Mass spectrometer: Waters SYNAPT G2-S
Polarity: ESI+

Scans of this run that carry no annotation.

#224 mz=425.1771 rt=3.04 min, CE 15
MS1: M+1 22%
peak	ProductMz	Abund
1	107.084	61
2	119.085	144
3	141.018	70
4	165.051	68
5	175.013	60
6	187.146	65
7	215.144	66
8	233.154	224
9	249.105	76
10	251.100	80
11	251.126	166
12	251.160	1000
13	253.048	73
14	253.136	88
15	303.327	60
16	308.928	78
17	366.046	151
18	372.069	83
19	384.058	63
20	384.068	58
21	409.183	306
22	425.180	68

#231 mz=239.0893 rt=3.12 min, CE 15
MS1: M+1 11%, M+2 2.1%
peak	ProductMz	Abund
1	107.085	510
2	108.147	510
3	112.007	479
4	121.100	510
5	124.992	879
6	127.053	433
7	128.158	757
8	148.989	772
9	149.906	448
10	152.017	618
11	153.023	942
12	159.166	603
13	165.069	448
14	169.156	448
15	179.041	464
16	179.070	525
17	180.081	433
18	180.097	587
19	190.021	448
20	195.101	448
21	206.846	464
22	239.092	1000

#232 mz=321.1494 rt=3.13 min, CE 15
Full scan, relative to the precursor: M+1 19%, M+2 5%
peak	ProductMz	Abund
1	105.921	494
2	110.059	474
3	131.987	474
4	133.986	553
5	137.098	467
6	162.993	536
7	171.879	676
8	185.047	597
9	193.054	494
10	195.113	577
11	205.111	577
12	205.180	783
13	216.070	783
14	219.826	701
15	233.998	494
16	251.973	536
17	261.148	968
18	261.745	762
19	272.102	515
20	286.193	680
21	307.146	762
22	321.153	1000

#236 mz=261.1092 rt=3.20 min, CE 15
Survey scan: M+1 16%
peak	ProductMz	Abund
1	105.070	442
2	117.072	472
3	120.079	673
4	130.074	582
5	131.047	401
6	133.912	401
7	136.935	331
8	142.076	412
9	151.054	371
10	155.082	361
11	169.092	502
12	186.011	753
13	187.012	321
14	201.061	565
15	203.107	318
16	213.088	321
17	213.253	371
18	213.767	401
19	216.022	693
20	234.903	321
21	258.043	331
22	261.105	1000

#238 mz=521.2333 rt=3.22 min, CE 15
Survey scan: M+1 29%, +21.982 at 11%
peak	ProductMz	Abund
1	121.090	63
2	221.083	92
3	229.065	72
4	244.019	72
5	271.032	74
6	283.093	1000
7	284.094	164
8	285.096	65
9	289.951	74
10	303.084	56
11	313.081	67
12	333.336	69
13	345.195	87
14	347.143	61
15	374.117	96
16	384.747	61
17	389.004	70
18	417.273	58
19	419.046	67
20	444.983	83
21	478.188	83
22	516.010	72

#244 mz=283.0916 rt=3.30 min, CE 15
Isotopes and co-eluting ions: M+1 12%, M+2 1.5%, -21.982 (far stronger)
peak	ProductMz	Abund
1	105.068	424
2	107.068	491
3	117.069	559
4	127.004	407
5	131.087	1000
6	156.090	458
7	156.902	407
8	162.016	542
9	183.957	441
10	185.134	508
11	191.107	491
12	197.134	831
13	200.963	475
14	201.999	441
15	204.855	559
16	209.096	424
17	215.121	525
18	215.179	424
19	227.885	678
20	237.106	441
21	250.823	610
22	283.087	542

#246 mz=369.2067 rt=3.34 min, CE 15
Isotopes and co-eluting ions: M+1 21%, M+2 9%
peak	ProductMz	Abund
1	110.070	371
2	114.066	371
3	127.030	357
4	133.074	443
5	143.050	643
6	147.064	428
7	162.066	499
8	183.079	357
9	184.040	600
10	191.107	543
11	192.104	900
12	197.057	457
13	200.830	386
14	201.991	557
15	217.027	514
16	233.070	900
17	247.065	428
18	277.106	486
19	283.967	1000
20	348.161	628
21	360.262	500
22	369.202	386

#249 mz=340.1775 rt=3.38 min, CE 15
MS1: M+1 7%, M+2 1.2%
peak	ProductMz	Abund
1	109.065	717
2	116.049	736
3	123.009	453
4	139.977	453
5	145.014	562
6	145.053	1000
7	161.097	453
8	163.039	528
9	165.071	547
10	170.029	490
11	170.097	453
12	177.026	679
13	185.029	547
14	185.078	528
15	187.115	906
16	209.985	509
17	215.025	453
18	216.026	547
19	250.126	490
20	252.102	642
21	266.084	509
22	330.808	755

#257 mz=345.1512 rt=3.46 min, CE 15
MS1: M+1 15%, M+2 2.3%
peak	ProductMz	Abund
1	101.024	447
2	110.073	388
3	167.073	339
4	174.981	329
5	175.992	341
6	183.118	388
7	188.093	376
8	190.051	323
9	190.059	390
10	204.836	741
11	208.089	577
12	239.094	565
13	243.079	355
14	267.079	565
15	269.904	388
16	270.856	341
17	273.148	329
18	284.999	376
19	301.193	435
20	320.169	494
21	334.266	306
22	345.150	1000

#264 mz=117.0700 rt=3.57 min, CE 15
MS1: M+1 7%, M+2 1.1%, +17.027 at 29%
peak	ProductMz	Abund
1	115.054	1000
2	117.069	407

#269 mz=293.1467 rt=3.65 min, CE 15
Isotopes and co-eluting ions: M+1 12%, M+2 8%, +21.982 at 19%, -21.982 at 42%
peak	ProductMz	Abund
1	116.909	366
2	117.066	500
3	123.984	308
4	129.069	442
5	133.911	498
6	147.068	578
7	148.914	520
8	149.909	905
9	152.062	481
10	162.837	481
11	163.041	327
12	173.027	424
13	176.946	597
14	180.066	366
15	184.973	1000
16	188.985	346
17	190.079	886
18	195.104	403
19	198.902	346
20	199.087	462
21	209.991	462
22	213.082	424

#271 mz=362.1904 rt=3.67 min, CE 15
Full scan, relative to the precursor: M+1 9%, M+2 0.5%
peak	ProductMz	Abund
1	106.844	110
2	117.069	398
3	121.102	178
4	142.914	152
5	156.012	120
6	159.117	930
7	159.122	197
8	160.122	204
9	170.132	136
10	189.207	120
11	194.998	110
12	195.814	113
13	217.123	117
14	250.290	204
15	270.005	117
16	291.226	149
17	294.096	117
18	300.248	120
19	349.838	113
20	353.183	236
21	356.989	120
22	362.190	1000

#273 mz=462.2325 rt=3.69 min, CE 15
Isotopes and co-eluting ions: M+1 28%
peak	ProductMz	Abund
1	125.024	106
2	129.068	125
3	133.130	100
4	135.085	212
5	145.065	122
6	151.981	176
7	153.019	915
8	161.062	216
9	162.066	168
10	179.034	87
11	269.108	95
12	287.090	500
13	287.096	192
14	295.786	111
15	303.171	106
16	304.131	81
17	310.977	81
18	320.146	90
19	344.890	111
20	346.094	171
21	358.820	84
22	462.232	1000

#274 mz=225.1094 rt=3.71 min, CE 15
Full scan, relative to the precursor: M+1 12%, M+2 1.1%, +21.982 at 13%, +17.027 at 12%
peak	ProductMz	Abund
1	128.058	117
2	128.063	446
3	130.064	387
4	132.904	188
5	149.904	250
6	152.064	238
7	153.908	262
8	167.919	275
9	170.059	1000
10	171.063	425
11	173.099	288
12	173.989	262
13	178.160	550
14	182.041	500
15	190.816	288
16	190.941	213
17	196.101	337
18	215.041	462
19	216.923	200

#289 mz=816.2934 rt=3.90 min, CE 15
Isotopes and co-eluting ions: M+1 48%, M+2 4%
peak	ProductMz	Abund
1	104.990	49
2	191.104	49
3	199.972	60
4	230.083	53
5	256.752	66
6	268.071	64
7	281.069	56
8	315.030	51
9	319.068	58
10	325.799	83
11	328.210	55
12	333.782	60
13	363.047	55
14	394.100	66
15	403.130	58
16	421.147	1000
17	422.152	60
18	426.904	60
19	457.115	64
20	704.052	57
21	731.548	68
22	759.081	64

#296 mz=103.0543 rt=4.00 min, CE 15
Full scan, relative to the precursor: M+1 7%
peak	ProductMz	Abund
1	103.320	1000

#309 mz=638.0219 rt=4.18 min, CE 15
peak	ProductMz	Abund
1	117.066	226
2	159.112	230
3	191.105	252
4	214.080	374
5	256.087	234
6	275.060	587
7	285.154	334
8	285.838	208
9	286.160	281
10	313.157	244
11	314.052	709
12	464.124	434
13	465.119	208
14	465.740	208
15	481.241	208
16	486.303	520
17	543.325	1000
18	544.316	307
19	602.211	230
20	621.005	256
21	626.346	208
22	632.349	264

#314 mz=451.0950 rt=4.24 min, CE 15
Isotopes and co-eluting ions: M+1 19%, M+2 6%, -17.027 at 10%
peak	ProductMz	Abund
1	118.079	103
2	137.063	91
3	157.033	189
4	158.038	97
5	190.010	100
6	201.057	89
7	210.118	86
8	213.991	94
9	229.051	1000
10	230.058	274
11	231.053	114
12	231.074	114
13	249.048	105
14	256.017	103
15	257.046	341
16	257.052	303
17	275.056	272
18	275.062	210
19	277.719	105
20	289.073	105
21	317.071	829
22	318.070	383

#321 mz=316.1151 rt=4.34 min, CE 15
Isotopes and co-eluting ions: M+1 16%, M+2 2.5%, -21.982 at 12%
peak	ProductMz	Abund
1	111.021	218
2	117.072	228
3	117.850	149
4	120.875	119
5	157.033	122
6	173.097	194
7	203.122	133
8	204.888	136
9	216.250	139
10	219.036	122
11	223.926	146
12	229.051	528
13	229.055	249
14	230.053	125
15	231.070	136
16	257.048	411
17	259.095	405
18	261.783	153
19	271.822	177
20	274.755	211
21	307.801	129
22	316.115	1000

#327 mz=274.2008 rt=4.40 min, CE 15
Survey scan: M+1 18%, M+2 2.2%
peak	ProductMz	Abund
1	105.034	257
2	132.905	302
3	133.910	596
4	133.915	188
5	147.011	177
6	147.913	419
7	150.914	239
8	150.918	493
9	151.924	665
10	157.064	228
11	167.916	243
12	167.936	197
13	183.902	213
14	190.060	235
15	191.940	272
16	193.048	279
17	195.911	345
18	195.917	324
19	213.079	213
20	229.056	184
21	260.109	257
22	274.202	1000

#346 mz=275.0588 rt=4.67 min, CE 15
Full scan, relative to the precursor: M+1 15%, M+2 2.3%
peak	ProductMz	Abund
1	106.028	245
2	119.915	245
3	121.085	244
4	132.906	968
5	133.911	1000
6	134.072	210
7	138.991	210
8	139.031	364
9	139.135	208
10	149.906	828
11	150.196	280
12	150.911	224
13	151.922	294
14	154.079	224
15	173.096	245
16	191.939	217
17	194.040	287
18	201.019	315
19	201.047	965
20	229.051	252
21	231.075	224
22	245.240	329

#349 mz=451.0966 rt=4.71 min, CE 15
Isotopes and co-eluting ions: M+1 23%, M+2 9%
peak	ProductMz	Abund
1	115.053	33
2	137.061	29
3	144.051	34
4	174.014	22
5	175.040	29
6	175.048	30
7	188.053	31
8	203.070	139
9	204.073	32
10	213.061	39
11	229.054	125
12	230.057	46
13	231.068	66
14	232.180	29
15	257.049	100
16	274.144	83
17	274.149	56
18	275.060	1000
19	275.123	72
20	275.148	57
21	275.158	40
22	276.064	156

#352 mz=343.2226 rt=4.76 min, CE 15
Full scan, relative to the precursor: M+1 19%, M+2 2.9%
peak	ProductMz	Abund
1	105.051	119
2	107.087	143
3	115.021	222
4	123.013	133
5	126.946	183
6	129.081	183
7	135.120	247
8	144.092	183
9	144.102	246
10	150.915	114
11	150.986	232
12	165.070	178
13	169.088	143
14	169.987	153
15	197.088	128
16	209.052	119
17	209.103	138
18	297.106	124
19	305.085	119
20	322.191	119
21	327.097	168
22	343.225	1000

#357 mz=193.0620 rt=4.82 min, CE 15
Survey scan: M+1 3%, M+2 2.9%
peak	ProductMz	Abund
1	107.051	559
2	107.086	618
3	110.072	471
4	115.056	1000
5	119.047	588
6	119.055	500
7	138.066	471
8	139.052	676
9	152.059	618
10	152.901	441
11	165.067	529
12	167.088	676
13	178.031	676

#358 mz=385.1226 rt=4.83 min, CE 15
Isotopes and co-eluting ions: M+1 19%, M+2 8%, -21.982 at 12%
peak	ProductMz	Abund
1	107.084	296
2	110.972	296
3	121.106	352
4	148.994	380
5	161.099	1000
6	174.069	338
7	177.165	394
8	181.150	310
9	207.843	324
10	209.082	324
11	218.830	408
12	228.757	366
13	240.969	296
14	252.865	338
15	269.108	380
16	302.787	352
17	307.069	338
18	309.104	535
19	310.899	282
20	338.995	465
21	346.110	437
22	379.963	352

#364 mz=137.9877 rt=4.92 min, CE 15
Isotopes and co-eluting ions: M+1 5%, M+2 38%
peak	ProductMz	Abund
1	100.955	1000
2	116.057	548

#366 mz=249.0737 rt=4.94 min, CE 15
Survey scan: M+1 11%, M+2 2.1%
peak	ProductMz	Abund
1	104.995	172
2	108.094	118
3	118.054	160
4	118.142	168
5	126.092	88
6	128.062	305
7	132.905	432
8	133.912	156
9	142.930	149
10	148.046	88
11	149.907	1000
12	150.914	431
13	167.917	676
14	169.068	172
15	175.149	92
16	176.210	92
17	190.935	202
18	203.104	137
19	206.068	95
20	219.052	160
21	238.023	122
22	246.892	160

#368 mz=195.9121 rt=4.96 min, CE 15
peak	ProductMz	Abund
1	110.070	733
2	134.884	867
3	136.049	767
4	138.065	633
5	165.057	1000
6	170.913	567
7	181.067	467
8	183.141	1000

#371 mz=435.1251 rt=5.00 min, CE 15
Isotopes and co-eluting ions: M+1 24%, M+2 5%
peak	ProductMz	Abund
1	139.096	204
2	190.088	112
3	248.830	113
4	258.079	143
5	259.092	192
6	267.007	152
7	301.102	304
8	302.104	145
9	317.047	122
10	324.009	112
11	325.107	255
12	337.143	140
13	350.167	131
14	355.114	116
15	367.081	143
16	371.423	131
17	394.899	134
18	394.924	128
19	401.200	134
20	418.829	225
21	435.123	838
22	435.130	1000

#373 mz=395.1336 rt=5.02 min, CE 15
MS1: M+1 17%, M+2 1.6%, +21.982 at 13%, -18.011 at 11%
peak	ProductMz	Abund
1	107.052	56
2	117.062	50
3	117.071	279
4	118.046	67
5	118.078	50
6	145.102	611
7	145.143	63
8	146.106	106
9	160.119	88
10	167.087	56
11	191.107	1000
12	192.110	172
13	206.117	61
14	219.102	58
15	225.065	42
16	253.296	40
17	268.850	69
18	277.097	48
19	294.129	40
20	318.046	77
21	331.842	67
22	377.126	55

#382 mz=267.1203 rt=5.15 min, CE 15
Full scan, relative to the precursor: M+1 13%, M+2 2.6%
peak	ProductMz	Abund
1	110.974	678
2	115.119	373
3	122.038	458
4	122.058	390
5	130.068	542
6	132.901	977
7	132.905	565
8	140.927	542
9	149.907	780
10	153.017	491
11	157.055	1000
12	163.061	441
13	166.075	390
14	170.086	407
15	179.056	490
16	182.936	407
17	187.009	627
18	203.110	796
19	212.990	576
20	253.023	627
21	262.088	559
22	267.124	813

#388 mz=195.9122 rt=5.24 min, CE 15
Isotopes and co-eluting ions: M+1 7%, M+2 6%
peak	ProductMz	Abund
1	112.114	1000
2	117.934	364
3	124.112	564
4	129.070	864
5	152.054	341
6	153.072	455
7	166.081	591

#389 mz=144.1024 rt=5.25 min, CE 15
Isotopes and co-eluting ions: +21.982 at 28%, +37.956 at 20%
peak	ProductMz	Abund
1	117.070	1000
2	144.104	306

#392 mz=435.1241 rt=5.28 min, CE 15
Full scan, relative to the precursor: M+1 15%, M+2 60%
peak	ProductMz	Abund
1	139.089	235
2	143.089	548
3	157.031	289
4	174.017	181
5	178.016	181
6	213.061	199
7	215.073	277
8	217.091	199
9	229.094	181
10	241.121	410
11	259.097	590
12	259.143	277
13	261.080	343
14	292.835	181
15	293.897	187
16	296.153	217
17	347.861	687
18	356.112	217
19	362.353	205
20	375.790	181
21	417.108	277
22	435.122	1000

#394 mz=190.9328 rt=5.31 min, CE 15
peak	ProductMz	Abund
1	107.049	1000
2	113.908	463
3	115.056	771
4	130.079	500
5	132.903	540
6	135.046	381
7	147.119	305
8	178.167	694

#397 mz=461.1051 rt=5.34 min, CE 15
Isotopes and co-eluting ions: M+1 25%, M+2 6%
peak	ProductMz	Abund
1	106.072	394
2	140.962	279
3	177.017	250
4	182.003	221
5	199.022	442
6	202.160	356
7	223.171	356
8	228.068	414
9	266.098	221
10	287.126	1000
11	287.753	269
12	288.074	260
13	318.136	471
14	356.714	308
15	361.803	327
16	368.815	260
17	413.197	260
18	415.935	423
19	422.717	750
20	440.981	279
21	444.226	346
22	445.135	269

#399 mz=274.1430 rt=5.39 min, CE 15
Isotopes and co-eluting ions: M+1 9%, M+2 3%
peak	ProductMz	Abund
1	110.974	655
2	117.071	543
3	121.069	309
4	122.063	643
5	132.006	432
6	132.904	605
7	133.913	688
8	141.073	494
9	142.004	309
10	148.910	432
11	149.906	890
12	151.921	644
13	155.082	494
14	158.109	333
15	159.042	358
16	167.917	1000
17	168.926	420
18	174.879	395
19	186.029	346
20	195.911	469
21	199.108	321
22	250.082	346

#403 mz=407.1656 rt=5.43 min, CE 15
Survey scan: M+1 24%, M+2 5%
peak	ProductMz	Abund
1	119.088	909
2	123.854	504
3	131.086	473
4	169.068	418
5	189.057	655
6	194.042	473
7	195.852	1000
8	199.147	436
9	203.021	491
10	209.077	673
11	232.139	418
12	249.833	418
13	261.162	527
14	271.245	491
15	286.097	509
16	287.200	491
17	303.693	873
18	339.127	782
19	340.791	491
20	345.815	436
21	373.047	582
22	397.122	818

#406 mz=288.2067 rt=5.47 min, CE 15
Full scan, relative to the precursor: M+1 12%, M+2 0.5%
peak	ProductMz	Abund
1	110.949	310
2	112.911	380
3	113.910	366
4	120.919	422
5	121.073	338
6	133.913	366
7	143.110	803
8	144.102	887
9	144.936	391
10	145.106	1000
11	153.073	775
12	188.801	352
13	210.119	422
14	211.833	324
15	212.869	915
16	215.002	436
17	228.099	465
18	240.002	352
19	248.888	338
20	250.874	450
21	279.688	521
22	282.131	436

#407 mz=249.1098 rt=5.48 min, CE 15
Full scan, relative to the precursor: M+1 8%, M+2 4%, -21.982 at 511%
peak	ProductMz	Abund
1	111.890	96
2	126.966	131
3	132.905	1000
4	133.905	189
5	133.911	141
6	135.878	155
7	147.093	131
8	149.903	370
9	149.909	646
10	150.913	343
11	150.919	127
12	151.905	84
13	158.072	88
14	165.075	131
15	167.914	269
16	167.919	456
17	169.103	120
18	174.863	92
19	179.909	88
20	190.935	259
21	201.163	116
22	243.013	108

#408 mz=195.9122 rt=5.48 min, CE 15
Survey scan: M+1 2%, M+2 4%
peak	ProductMz	Abund
1	133.064	531
2	155.066	469
3	156.997	438
4	169.085	1000
5	171.069	938
6	184.053	625

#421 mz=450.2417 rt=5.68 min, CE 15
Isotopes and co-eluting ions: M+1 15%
peak	ProductMz	Abund
1	105.070	33
2	113.951	28
3	133.064	24
4	157.102	24
5	159.115	44
6	186.982	28
7	189.058	21
8	202.086	24
9	205.045	31
10	205.051	46
11	229.054	34
12	244.817	24
13	246.010	31
14	273.058	30
15	273.113	26
16	275.159	47
17	276.159	47
18	295.078	27
19	317.257	26
20	347.787	22
21	350.850	24
22	450.242	1000

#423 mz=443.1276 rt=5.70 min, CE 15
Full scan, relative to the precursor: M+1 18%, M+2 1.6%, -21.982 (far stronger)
peak	ProductMz	Abund
1	103.985	81
2	104.992	66
3	118.972	62
4	125.976	62
5	179.997	99
6	191.994	68
7	206.023	70
8	218.024	81
9	235.095	75
10	255.090	60
11	267.097	1000
12	267.157	62
13	268.102	85
14	281.102	73
15	281.112	529
16	309.114	83
17	310.996	112
18	323.231	64
19	351.119	77
20	374.090	62
21	401.794	75
22	425.111	168

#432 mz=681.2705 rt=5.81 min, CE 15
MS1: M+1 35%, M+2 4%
peak	ProductMz	Abund
1	185.042	46
2	203.053	64
3	273.066	20
4	310.675	39
5	343.186	23
6	361.074	1000
7	362.077	162
8	363.084	33
9	425.660	20
10	476.131	22
11	497.766	36
12	637.576	30
13	655.490	23
14	681.272	585

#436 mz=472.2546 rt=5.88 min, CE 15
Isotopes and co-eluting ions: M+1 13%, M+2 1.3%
peak	ProductMz	Abund
1	104.093	47
2	143.021	28
3	145.043	21
4	156.807	28
5	191.869	23
6	199.113	21
7	263.146	21
8	288.174	40
9	297.038	20
10	321.004	21
11	321.916	21
12	333.151	19
13	333.991	25
14	337.975	23
15	346.011	21
16	359.405	24
17	370.666	29
18	394.968	26
19	407.430	21
20	417.913	20
21	451.954	25
22	472.255	1000

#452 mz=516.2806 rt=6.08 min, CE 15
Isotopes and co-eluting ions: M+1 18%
peak	ProductMz	Abund
1	119.087	80
2	125.013	47
3	165.091	1000
4	166.095	230
5	220.060	58
6	239.296	58
7	279.156	47
8	299.110	66
9	301.086	47
10	311.913	68
11	318.127	71
12	321.140	66
13	343.086	66
14	343.324	50
15	348.083	71
16	353.285	49
17	439.889	52
18	441.426	102
19	471.739	65
20	477.162	121
21	477.204	57
22	516.279	756

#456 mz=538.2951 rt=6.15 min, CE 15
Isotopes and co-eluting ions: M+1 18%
peak	ProductMz	Abund
1	136.121	77
2	145.104	103
3	175.085	106
4	184.073	80
5	185.027	87
6	221.009	96
7	233.123	77
8	235.092	109
9	267.067	84
10	301.131	90
11	301.218	132
12	345.130	80
13	363.151	87
14	363.184	87
15	364.174	84
16	364.215	177
17	370.896	96
18	370.982	80
19	431.502	84
20	442.152	103
21	473.182	138
22	538.296	1000

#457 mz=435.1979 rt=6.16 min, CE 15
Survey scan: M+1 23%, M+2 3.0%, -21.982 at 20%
peak	ProductMz	Abund
1	127.053	489
2	134.068	958
3	157.102	437
4	160.991	606
5	204.066	986
6	206.120	873
7	244.057	648
8	259.134	479
9	259.143	493
10	260.171	538
11	261.144	1000
12	270.060	465
13	282.108	648
14	295.093	620
15	298.087	521
16	300.859	479
17	315.101	789
18	329.064	817
19	342.034	690
20	343.082	676
21	359.116	986
22	361.087	465

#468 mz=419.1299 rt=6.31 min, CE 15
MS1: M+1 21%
peak	ProductMz	Abund
1	110.982	646
2	115.055	729
3	140.026	667
4	143.050	771
5	144.092	917
6	146.093	667
7	157.101	729
8	173.133	646
9	175.001	875
10	209.129	792
11	227.104	771
12	233.045	688
13	234.165	896
14	247.014	708
15	276.105	646
16	281.124	1000
17	282.049	667
18	306.946	667
19	309.044	729
20	381.073	688
21	389.089	896
22	401.128	750

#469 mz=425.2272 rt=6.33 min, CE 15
peak	ProductMz	Abund
1	107.051	318
2	109.103	326
3	117.069	581
4	119.087	644
5	148.076	311
6	149.136	311
7	153.125	318
8	165.055	1000
9	174.013	523
10	206.055	402
11	207.100	606
12	211.149	333
13	239.116	356
14	263.038	409
15	275.059	432
16	317.216	318
17	324.229	311
18	335.185	379
19	353.228	608
20	353.238	374
21	409.262	318
22	415.242	364

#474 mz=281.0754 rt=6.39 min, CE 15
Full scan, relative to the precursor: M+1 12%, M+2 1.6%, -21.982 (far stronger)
peak	ProductMz	Abund
1	111.081	36
2	117.069	45
3	128.059	36
4	131.087	43
5	132.905	33
6	141.066	50
7	141.072	30
8	142.076	29
9	154.075	28
10	157.180	29
11	198.988	30
12	199.005	160
13	200.006	34
14	200.020	30
15	202.049	40
16	208.047	41
17	209.101	35
18	217.012	53
19	217.104	33
20	245.025	34
21	253.135	33
22	281.075	1000

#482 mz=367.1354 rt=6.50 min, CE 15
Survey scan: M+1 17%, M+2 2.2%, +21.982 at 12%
peak	ProductMz	Abund
1	128.062	379
2	132.966	248
3	139.923	205
4	163.008	236
5	164.928	205
6	175.078	416
7	180.092	211
8	182.112	168
9	186.091	217
10	188.052	230
11	203.067	308
12	203.072	350
13	204.075	416
14	205.052	261
15	212.020	186
16	217.085	217
17	217.162	168
18	268.140	261
19	288.152	180
20	288.163	1000
21	351.136	242
22	367.134	923

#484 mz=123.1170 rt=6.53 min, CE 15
peak	ProductMz	Abund
1	114.325	1000

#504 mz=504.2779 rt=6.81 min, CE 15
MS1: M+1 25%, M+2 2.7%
peak	ProductMz	Abund
1	199.025	21
2	237.127	22
3	283.137	41
4	318.073	21
5	329.172	1000
6	330.174	215
7	435.320	21
8	485.167	30
9	504.275	71

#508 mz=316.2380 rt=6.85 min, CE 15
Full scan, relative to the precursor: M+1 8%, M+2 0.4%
peak	ProductMz	Abund
1	105.068	800
2	131.087	525
3	133.103	442
4	141.069	508
5	145.109	433
6	155.083	950
7	159.117	850
8	169.108	451
9	183.089	625
10	183.117	502
11	184.100	500
12	197.106	634
13	199.084	392
14	200.106	1000
15	210.267	875
16	227.119	550
17	234.026	558
18	240.085	484
19	242.141	542
20	255.112	575
21	287.138	550
22	300.087	392

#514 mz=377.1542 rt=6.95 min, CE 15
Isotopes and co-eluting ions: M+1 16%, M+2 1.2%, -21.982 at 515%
peak	ProductMz	Abund
1	117.067	162
2	137.096	214
3	142.078	156
4	145.104	195
5	159.114	217
6	165.090	1000
7	166.064	167
8	166.095	338
9	178.097	193
10	189.093	214
11	189.997	256
12	203.106	305
13	203.113	198
14	212.117	217
15	231.139	192
16	283.163	147
17	283.172	135
18	299.012	189
19	299.155	139
20	314.987	142
21	316.988	145
22	321.166	357

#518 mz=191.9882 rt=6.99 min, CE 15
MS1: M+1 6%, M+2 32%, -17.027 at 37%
peak	ProductMz	Abund
1	110.976	242
2	111.013	242
3	118.073	547
4	127.057	290
5	133.065	419
6	150.101	436
7	151.053	366
8	152.067	419
9	165.069	1000
10	179.090	306

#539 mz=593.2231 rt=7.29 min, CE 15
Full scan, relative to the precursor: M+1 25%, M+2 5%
peak	ProductMz	Abund
1	111.116	461
2	119.084	710
3	161.135	1000
4	184.894	667
5	223.966	536
6	227.102	420
7	229.195	435
8	245.083	623
9	361.100	574
10	363.110	464
11	385.100	406
12	399.089	536
13	402.142	449
14	416.318	541
15	425.276	406
16	455.209	464
17	467.215	435
18	474.255	725
19	476.255	942
20	501.212	536
21	546.175	420
22	593.227	768

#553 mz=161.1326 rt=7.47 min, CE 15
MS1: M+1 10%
peak	ProductMz	Abund
1	105.068	333
2	117.071	422
3	119.086	1000
4	120.079	556
5	149.058	400

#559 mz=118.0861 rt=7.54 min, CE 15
peak	ProductMz	Abund
1	109.211	1000
